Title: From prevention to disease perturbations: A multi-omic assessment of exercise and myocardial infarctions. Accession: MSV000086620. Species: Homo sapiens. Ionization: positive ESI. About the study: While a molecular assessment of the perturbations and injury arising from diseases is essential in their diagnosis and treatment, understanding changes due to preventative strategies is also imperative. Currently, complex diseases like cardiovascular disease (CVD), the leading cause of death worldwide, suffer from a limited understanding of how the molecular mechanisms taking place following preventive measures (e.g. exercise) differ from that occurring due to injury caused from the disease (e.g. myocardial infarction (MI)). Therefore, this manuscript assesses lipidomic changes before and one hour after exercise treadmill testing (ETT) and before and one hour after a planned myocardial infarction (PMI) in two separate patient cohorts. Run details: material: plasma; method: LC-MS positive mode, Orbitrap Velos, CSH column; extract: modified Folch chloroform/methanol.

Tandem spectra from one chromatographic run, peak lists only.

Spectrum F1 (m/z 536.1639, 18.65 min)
-----
{147.066, 225}
{149.045, 394}
{167.055, 31}
{221.084, 129}
{223.064, 94}
{281.051, 1000}
{299.062, 434}
{326.966, 172}
{341.018, 158}
{344.976, 125}
{359.029, 67}
{415.037, 358}
-----

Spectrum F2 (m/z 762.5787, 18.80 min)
-----
{125.000, 47}
{184.073, 1000}
{185.077, 405}
{186.078, 381}
{187.081, 72}
-----

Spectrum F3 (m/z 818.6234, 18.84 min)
-----
{184.035, 1000}
{635.563, 55}
{759.548, 124}
{760.639, 512}
{780.591, 362}
{781.642, 48}
-----

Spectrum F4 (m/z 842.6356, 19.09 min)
-----
{98.978, 38}
{108.045, 31}
{146.982, 317}
{184.073, 832}
{459.937, 32}
{502.328, 45}
{637.517, 227}
{659.500, 1000}
{783.486, 110}
-----

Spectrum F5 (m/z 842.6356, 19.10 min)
-----
{659.602, 102}
{783.473, 1000}
{784.641, 292}
-----

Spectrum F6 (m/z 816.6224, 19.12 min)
-----
{183.972, 1000}
{502.352, 30}
{504.346, 34}
{550.329, 146}
{674.949, 56}
{675.580, 104}
{756.502, 52}
{757.626, 197}
{758.579, 111}
{773.654, 93}
{799.667, 53}
-----

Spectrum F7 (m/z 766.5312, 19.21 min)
-----
{125.000, 31}
{184.073, 1000}
{339.289, 190}
{625.519, 297}
-----

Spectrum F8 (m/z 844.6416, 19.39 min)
-----
{184.097, 226}
{478.383, 43}
{528.464, 34}
{661.618, 232}
{759.678, 51}
{784.703, 125}
{785.515, 1000}
{786.581, 651}
{806.582, 972}
{807.535, 309}
{815.457, 42}
{822.646, 32}
-----

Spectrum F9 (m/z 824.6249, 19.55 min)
-----
{125.000, 32}
{184.073, 1000}
{185.077, 227}
{186.078, 52}
{198.089, 218}
{528.349, 30}
-----

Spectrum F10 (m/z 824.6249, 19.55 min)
-----
{184.025, 272}
{198.186, 84}
{462.502, 73}
{528.369, 55}
{641.618, 67}
{764.596, 127}
{765.517, 1000}
{766.678, 454}
{788.706, 56}
{789.692, 32}
{806.102, 43}
{806.748, 49}
{807.733, 52}
-----

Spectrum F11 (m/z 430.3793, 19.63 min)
-----
{136.106, 9}
{163.184, 15}
{164.163, 92}
{165.120, 166}
{166.106, 20}
{177.119, 6}
{191.141, 8}
{205.116, 105}
{219.178, 9}
{387.359, 26}
{401.376, 15}
{402.407, 8}
{411.392, 16}
{412.407, 12}
{430.381, 1000}
-----

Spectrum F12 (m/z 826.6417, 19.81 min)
-----
{184.112, 133}
{462.346, 76}
{464.496, 118}
{589.620, 79}
{627.699, 45}
{629.600, 74}
{643.557, 123}
{685.816, 80}
{741.592, 57}
{764.729, 58}
{766.806, 194}
{767.530, 1000}
{768.680, 562}
{791.742, 167}
{794.775, 84}
{795.882, 111}
{808.778, 124}
{809.623, 62}
-----

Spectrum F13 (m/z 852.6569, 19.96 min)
-----
{301.990, 178}
{478.308, 373}
{490.325, 175}
{536.260, 190}
{669.545, 153}
{724.544, 124}
{735.705, 127}
{756.642, 93}
{767.584, 304}
{791.783, 90}
{792.740, 385}
{793.649, 1000}
{794.672, 838}
{802.579, 99}
{816.565, 246}
{832.805, 195}
{833.786, 92}
{835.015, 236}
-----

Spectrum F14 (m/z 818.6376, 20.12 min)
-----
{184.021, 661}
{458.360, 43}
{478.416, 39}
{479.277, 31}
{504.497, 35}
{526.316, 40}
{635.502, 33}
{677.292, 43}
{689.816, 67}
{758.564, 327}
{759.514, 935}
{760.616, 1000}
{800.708, 56}
-----

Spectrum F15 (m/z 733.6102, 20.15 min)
-----
{184.031, 1000}
{185.031, 174}
{714.577, 112}
{715.613, 38}
-----

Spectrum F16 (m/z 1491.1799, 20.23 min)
-----
{731.618, 564}
{732.601, 188}
{745.613, 35}
{760.624, 836}
{761.568, 264}
{774.619, 91}
{775.628, 32}
{943.651, 1000}
{944.613, 386}
-----

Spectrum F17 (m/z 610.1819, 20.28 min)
-----
{147.066, 67}
{149.045, 119}
{221.084, 334}
{239.095, 65}
{266.999, 159}
{281.051, 232}
{285.010, 169}
{299.062, 98}
{326.966, 37}
{355.070, 1000}
{400.985, 168}
{415.037, 108}
{418.995, 30}
-----

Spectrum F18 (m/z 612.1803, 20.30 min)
-----
{147.066, 86}
{149.045, 194}
{221.084, 409}
{222.085, 104}
{223.081, 166}
{266.999, 136}
{268.996, 105}
{281.051, 215}
{282.051, 97}
{283.048, 159}
{285.009, 151}
{287.007, 120}
{299.062, 95}
{355.070, 624}
{356.071, 392}
{357.068, 1000}
{402.983, 218}
{417.035, 135}
-----

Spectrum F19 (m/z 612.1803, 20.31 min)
-----
{221.102, 44}
{281.019, 40}
{283.015, 36}
{355.096, 576}
{356.097, 408}
{357.057, 1000}
{373.062, 53}
{579.128, 88}
{595.011, 50}
-----

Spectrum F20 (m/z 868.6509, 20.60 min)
-----
{808.509, 62}
{809.531, 141}
{810.594, 1000}
-----

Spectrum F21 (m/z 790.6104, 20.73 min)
-----
{184.056, 1000}
{185.054, 505}
{186.033, 495}
{187.038, 120}
-----

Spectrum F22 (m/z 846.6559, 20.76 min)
-----
{183.976, 383}
{663.496, 83}
{786.961, 30}
{787.574, 170}
{788.597, 724}
{808.638, 1000}
{809.589, 240}
{828.437, 77}
-----

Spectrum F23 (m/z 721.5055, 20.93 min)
-----
{124.999, 31}
{184.073, 1000}
{185.077, 232}
{186.077, 110}
{280.299, 68}
{551.338, 50}
-----

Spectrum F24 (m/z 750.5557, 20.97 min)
-----
{146.982, 120}
{184.073, 1000}
{185.077, 252}
{186.077, 102}
{387.289, 35}
{604.539, 38}
{626.520, 55}
-----

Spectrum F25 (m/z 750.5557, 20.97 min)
-----
{184.041, 1000}
{185.020, 187}
{186.115, 32}
{359.193, 30}
{361.354, 35}
{364.323, 142}
{387.264, 50}
{390.340, 190}
{392.237, 125}
{603.559, 32}
{609.532, 47}
{625.521, 933}
{626.546, 750}
{651.587, 32}
{663.503, 51}
{706.589, 39}
{707.578, 100}
{732.537, 56}
-----

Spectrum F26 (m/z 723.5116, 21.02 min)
-----
{101.985, 70}
{108.930, 65}
{133.087, 117}
{146.982, 241}
{163.093, 85}
{184.073, 1000}
{185.076, 362}
{186.078, 476}
{187.080, 93}
{197.827, 75}
{278.802, 77}
{416.951, 71}
{431.219, 64}
{496.261, 130}
{599.500, 83}
{603.528, 109}
{608.405, 99}
{625.522, 119}
-----

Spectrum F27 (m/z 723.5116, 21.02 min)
-----
{184.019, 193}
{185.125, 76}
{186.065, 77}
{187.096, 55}
{443.352, 34}
{576.540, 121}
{577.372, 38}
{598.538, 349}
{599.499, 550}
{603.552, 86}
{625.453, 1000}
{626.068, 40}
{663.443, 581}
{664.477, 303}
{704.809, 91}
{705.485, 514}
{706.522, 266}
-----

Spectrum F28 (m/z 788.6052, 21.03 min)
-----
{184.017, 1000}
{184.979, 235}
{186.015, 80}
{504.283, 46}
{745.584, 41}
-----

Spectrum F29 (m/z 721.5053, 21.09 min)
-----
{184.073, 1000}
{185.077, 197}
{186.078, 104}
-----

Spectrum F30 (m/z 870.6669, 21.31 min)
-----
{528.342, 32}
{810.631, 39}
{811.609, 119}
{812.632, 1000}
{834.589, 38}
-----

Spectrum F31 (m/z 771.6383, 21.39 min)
-----
{184.039, 1000}
{711.594, 165}
{712.635, 50}
{753.685, 146}
-----

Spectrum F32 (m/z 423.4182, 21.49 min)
-----
{349.402, 127}
{351.383, 40}
{369.403, 1000}
{370.014, 33}
-----

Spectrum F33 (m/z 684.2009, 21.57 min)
-----
{147.066, 117}
{149.045, 207}
{207.032, 121}
{221.084, 399}
{223.064, 50}
{225.043, 191}
{239.095, 77}
{266.284, 34}
{266.999, 124}
{281.051, 187}
{285.010, 129}
{299.062, 77}
{341.018, 1000}
{355.070, 500}
{359.029, 434}
{400.985, 153}
{429.089, 250}
{475.003, 56}
-----

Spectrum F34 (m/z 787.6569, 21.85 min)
-----
{184.089, 1000}
{185.150, 205}
{186.143, 60}
{769.736, 228}
-----

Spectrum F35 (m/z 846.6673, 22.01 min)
-----
{184.019, 78}
{786.556, 64}
{787.579, 538}
{788.700, 1000}
{816.308, 115}
{828.321, 53}
{833.791, 49}
{837.193, 42}
-----

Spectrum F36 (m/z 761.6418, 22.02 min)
-----
{184.020, 1000}
{184.974, 162}
{742.594, 164}
-----

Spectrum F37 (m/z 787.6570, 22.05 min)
-----
{184.073, 1000}
{185.033, 264}
{186.111, 104}
{769.621, 224}
-----

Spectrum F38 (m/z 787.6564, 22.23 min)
-----
{184.034, 1000}
{185.028, 142}
{186.031, 41}
{769.635, 145}
-----

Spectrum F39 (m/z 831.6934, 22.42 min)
-----
{184.018, 1000}
{802.359, 34}
{813.647, 174}
-----

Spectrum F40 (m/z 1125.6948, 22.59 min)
-----
{899.551, 331}
{955.594, 750}
{1011.648, 1000}
{1067.057, 33}
{1067.750, 341}
-----

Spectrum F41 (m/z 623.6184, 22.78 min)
-----
{265.330, 35}
{282.342, 60}
{300.278, 79}
{301.313, 35}
{563.434, 49}
{564.501, 42}
{565.557, 1000}
{566.249, 35}
{604.790, 58}
{605.629, 78}
-----

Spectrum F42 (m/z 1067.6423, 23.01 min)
-----
{99.941, 60}
{787.332, 163}
{843.393, 801}
{899.456, 983}
{955.518, 1000}
{1011.581, 176}
-----

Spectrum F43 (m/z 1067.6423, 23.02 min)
-----
{955.651, 107}
{956.620, 220}
{1011.770, 496}
{1012.659, 1000}
-----

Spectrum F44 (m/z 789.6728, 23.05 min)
-----
{184.068, 1000}
{185.044, 228}
{186.033, 63}
{770.724, 119}
{771.728, 176}
-----

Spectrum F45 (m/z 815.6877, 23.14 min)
-----
{184.069, 1000}
{185.066, 239}
{186.118, 86}
{513.747, 40}
{604.709, 45}
{605.617, 41}
{796.740, 71}
{797.715, 310}
{806.787, 50}
-----

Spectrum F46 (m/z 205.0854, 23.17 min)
-----
{147.020, 547}
{172.815, 478}
{177.136, 566}
{205.089, 1000}
-----

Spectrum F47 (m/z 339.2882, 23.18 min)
-----
{81.102, 154}
{95.104, 237}
{97.131, 130}
{109.138, 159}
{111.136, 90}
{121.109, 200}
{123.117, 97}
{135.123, 248}
{137.164, 57}
{149.131, 171}
{151.156, 71}
{163.147, 100}
{165.175, 76}
{177.158, 71}
{191.182, 61}
{247.279, 542}
{265.244, 1000}
{321.273, 68}
-----

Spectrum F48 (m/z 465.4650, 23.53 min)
-----
{373.390, 42}
{391.390, 156}
{393.396, 32}
{411.416, 1000}
{465.458, 169}
-----

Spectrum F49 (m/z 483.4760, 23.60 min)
-----
{96.874, 325}
{125.096, 421}
{132.046, 380}
{188.964, 338}
{323.846, 329}
{329.171, 1000}
{343.187, 954}
{387.193, 364}
{464.148, 383}
{467.685, 413}
-----

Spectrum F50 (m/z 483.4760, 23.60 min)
-----
{411.437, 202}
{465.490, 1000}
-----

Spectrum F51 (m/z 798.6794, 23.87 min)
-----
{125.000, 43}
{184.073, 1000}
{185.077, 92}
{264.269, 35}
{615.623, 44}
-----

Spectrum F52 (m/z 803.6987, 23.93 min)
-----
{184.013, 1000}
{744.563, 107}
{785.638, 108}
{803.694, 686}
-----

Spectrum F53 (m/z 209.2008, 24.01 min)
-----
{100.107, 126}
{139.147, 281}
{149.037, 1000}
{167.001, 506}
{190.998, 841}
-----

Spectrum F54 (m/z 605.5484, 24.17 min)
-----
{135.116, 20}
{149.111, 22}
{151.149, 20}
{247.245, 72}
{264.270, 565}
{265.230, 390}
{267.246, 100}
{282.234, 53}
{321.250, 57}
{340.340, 37}
{341.317, 139}
{531.531, 35}
{574.578, 101}
{575.581, 54}
{586.589, 625}
{587.589, 316}
{605.554, 1000}
-----

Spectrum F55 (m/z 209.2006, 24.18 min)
-----
{139.127, 296}
{149.021, 1000}
{153.189, 58}
{166.129, 56}
{167.004, 491}
{182.195, 351}
{191.062, 768}
-----

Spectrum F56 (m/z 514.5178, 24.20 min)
-----
{496.493, 133}
{497.346, 1000}
{505.179, 66}
{506.042, 73}
-----

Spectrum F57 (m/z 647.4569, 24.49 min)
-----
{147.117, 9}
{189.164, 9}
{291.115, 8}
{347.177, 45}
{348.180, 6}
{385.230, 16}
{403.240, 13}
{441.292, 131}
{442.295, 27}
{591.397, 35}
{592.400, 10}
{647.459, 1000}
-----

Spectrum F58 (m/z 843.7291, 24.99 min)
-----
{184.058, 831}
{783.677, 25}
{785.611, 33}
{825.765, 281}
{843.724, 1000}
-----

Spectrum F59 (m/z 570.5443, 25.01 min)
-----
{157.081, 238}
{371.265, 31}
{423.391, 54}
{437.357, 90}
{451.429, 1000}
{553.308, 193}
-----

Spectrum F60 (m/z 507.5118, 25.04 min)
-----
{415.448, 47}
{417.496, 30}
{433.481, 206}
{453.481, 1000}
-----

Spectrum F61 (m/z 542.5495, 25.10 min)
-----
{257.203, 77}
{284.344, 75}
{311.379, 66}
{370.342, 67}
{482.220, 180}
{483.283, 156}
{484.379, 96}
{485.236, 82}
{487.279, 63}
{495.290, 147}
{498.579, 101}
{500.583, 75}
{501.531, 61}
{507.334, 396}
{524.423, 592}
{525.351, 1000}
{526.266, 69}
{534.430, 64}
-----

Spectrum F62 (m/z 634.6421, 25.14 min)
-----
{252.269, 137}
{253.272, 135}
{264.269, 975}
{265.272, 1000}
{266.279, 200}
{282.279, 266}
{283.283, 267}
{284.286, 49}
{368.389, 108}
{369.393, 52}
{615.628, 63}
{616.638, 161}
{634.644, 47}
-----

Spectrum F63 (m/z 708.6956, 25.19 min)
-----
{219.190, 42}
{411.377, 68}
{549.604, 32}
{581.432, 53}
{582.386, 34}
{632.603, 346}
{648.610, 47}
{650.617, 1000}
{652.682, 34}
{663.402, 219}
{672.711, 37}
{673.524, 56}
{690.565, 270}
{691.637, 236}
-----

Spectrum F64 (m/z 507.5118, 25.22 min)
-----
{415.437, 35}
{433.477, 183}
{435.425, 32}
{453.478, 1000}
{489.516, 38}
-----

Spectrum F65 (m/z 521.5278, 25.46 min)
-----
{429.483, 43}
{431.448, 36}
{447.428, 205}
{449.421, 33}
{467.460, 1000}
{521.527, 231}
-----

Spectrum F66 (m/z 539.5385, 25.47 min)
-----
{467.499, 177}
{521.571, 1000}
{522.222, 42}
-----

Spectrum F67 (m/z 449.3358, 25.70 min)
-----
{86.105, 162}
{99.069, 234}
{100.139, 142}
{141.114, 836}
{142.178, 555}
{143.116, 96}
{150.992, 65}
{289.161, 468}
{290.151, 1000}
{291.162, 709}
{307.239, 67}
{308.320, 189}
{309.250, 313}
{391.398, 130}
{393.114, 146}
{430.356, 74}
{431.290, 320}
{432.394, 64}
-----

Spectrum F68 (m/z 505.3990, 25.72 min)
-----
{252.969, 420}
{263.243, 171}
{264.286, 89}
{269.097, 121}
{281.143, 155}
{283.040, 113}
{392.904, 141}
{424.487, 85}
{445.285, 173}
{446.226, 105}
{447.217, 245}
{448.272, 83}
{463.269, 119}
{469.341, 205}
{486.512, 233}
{487.439, 1000}
{488.217, 309}
{497.043, 882}
-----

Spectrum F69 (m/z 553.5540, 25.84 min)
-----
{104.044, 263}
{171.794, 235}
{221.773, 227}
{255.150, 209}
{274.295, 247}
{295.700, 248}
{310.354, 230}
{310.782, 200}
{313.180, 786}
{317.778, 271}
{318.838, 203}
{362.041, 212}
{401.854, 232}
{426.079, 232}
{454.236, 242}
{456.029, 215}
{553.546, 1000}
-----

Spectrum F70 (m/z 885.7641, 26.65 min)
-----
{562.432, 39}
{563.535, 61}
{565.678, 45}
{585.470, 60}
{586.565, 61}
{587.492, 52}
{588.547, 73}
{589.653, 35}
{590.615, 44}
{591.605, 35}
{598.843, 31}
{601.646, 72}
{602.654, 72}
{603.563, 40}
{605.584, 50}
{867.693, 413}
{868.766, 605}
{885.756, 1000}
-----

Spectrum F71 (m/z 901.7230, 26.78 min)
-----
{595.494, 10}
{597.518, 12}
{599.521, 24}
{601.537, 24}
{619.537, 167}
{621.465, 323}
{622.376, 15}
{623.489, 191}
{647.519, 13}
{883.714, 38}
{884.820, 15}
{901.717, 1000}
-----

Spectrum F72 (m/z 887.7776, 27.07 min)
-----
{575.588, 57}
{587.565, 105}
{588.512, 124}
{589.451, 195}
{590.596, 174}
{591.577, 237}
{599.524, 138}
{600.480, 97}
{601.510, 93}
{602.595, 75}
{603.574, 115}
{605.579, 60}
{613.510, 52}
{851.747, 146}
{852.835, 96}
{869.083, 134}
{869.779, 919}
{870.729, 1000}
-----

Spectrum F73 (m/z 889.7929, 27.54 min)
-----
{567.574, 252}
{574.518, 133}
{577.583, 121}
{589.629, 118}
{590.690, 131}
{591.514, 152}
{592.456, 138}
{593.622, 130}
{594.553, 140}
{601.679, 193}
{602.517, 235}
{603.645, 96}
{607.571, 185}
{829.518, 122}
{854.898, 359}
{870.966, 112}
{871.956, 116}
{872.821, 1000}
-----

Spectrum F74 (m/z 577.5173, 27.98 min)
-----
{121.133, 21}
{123.108, 29}
{135.120, 48}
{137.120, 30}
{149.149, 35}
{151.146, 36}
{163.169, 22}
{165.183, 33}
{221.192, 23}
{239.227, 223}
{247.264, 110}
{265.264, 494}
{266.231, 20}
{313.298, 104}
{321.279, 80}
{503.475, 51}
{577.511, 1000}
-----
